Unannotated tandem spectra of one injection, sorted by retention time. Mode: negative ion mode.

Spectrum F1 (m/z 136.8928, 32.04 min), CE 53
-----
(93.0353, 100%)
(110.8672, 72%)
(136.8932, 79%)
-----

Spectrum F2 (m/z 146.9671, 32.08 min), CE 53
-----
(61.9882, 100%)
(110.8505, 2%)
-----

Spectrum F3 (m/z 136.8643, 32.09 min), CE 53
-----
(57.0522, 58%)
(111.0898, 79%)
(128.9742, 83%)
(136.8639, 100%)
-----

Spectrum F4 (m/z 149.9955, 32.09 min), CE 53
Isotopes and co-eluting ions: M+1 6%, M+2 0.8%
-----
(56.8650, 82%)
(57.1834, 97%)
(57.2994, 81%)
(66.2191, 82%)
(70.4866, 94%)
(73.0246, 83%)
(73.3512, 83%)
(77.7683, 100%)
(145.7422, 85%)
-----

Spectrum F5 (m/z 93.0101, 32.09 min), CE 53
-----
(56.7643, 45%)
(63.6828, 46%)
(76.3376, 48%)
(87.6578, 58%)
(93.0103, 100%)
-----

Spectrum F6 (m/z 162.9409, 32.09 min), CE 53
-----
(61.9883, 100%)
(80.0053, 65%)
(93.9668, 89%)
-----

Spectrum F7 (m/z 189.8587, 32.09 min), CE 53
-----
(89.1111, 100%)
(89.1166, 90%)
(94.9854, 69%)
(96.1197, 72%)
(99.9832, 72%)
(139.8466, 70%)
-----

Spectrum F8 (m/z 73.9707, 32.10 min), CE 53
-----
(50.1038, 91%)
(50.9740, 100%)
(55.0890, 96%)
(58.3724, 86%)
(64.6045, 91%)
(67.0846, 94%)
-----

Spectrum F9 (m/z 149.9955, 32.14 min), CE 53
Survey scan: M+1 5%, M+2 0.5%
-----
(55.0026, 67%)
(62.6297, 72%)
(67.7079, 81%)
(69.3614, 86%)
(99.4642, 100%)
-----

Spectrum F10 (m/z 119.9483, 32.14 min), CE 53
-----
(50.9538, 5%)
(52.9447, 5%)
(61.9882, 100%)
(63.9954, 5%)
(75.9054, 5%)
-----

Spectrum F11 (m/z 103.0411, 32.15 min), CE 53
-----
(83.8243, 50%)
(85.5215, 56%)
(91.9753, 100%)
-----

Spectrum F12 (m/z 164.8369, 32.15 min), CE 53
-----
(52.0725, 49%)
(82.9354, 58%)
(91.9760, 55%)
(144.0858, 65%)
(164.8368, 100%)
-----

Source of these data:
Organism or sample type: Rattus norvegicus
Mass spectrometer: Thermo Q Exactive Orbitrap
This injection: treatment: fluoxetine; dose: 15 mg/kg/day; time: 3 weeks treatment; health: control (group housed); material: serum; group: Control
Dataset: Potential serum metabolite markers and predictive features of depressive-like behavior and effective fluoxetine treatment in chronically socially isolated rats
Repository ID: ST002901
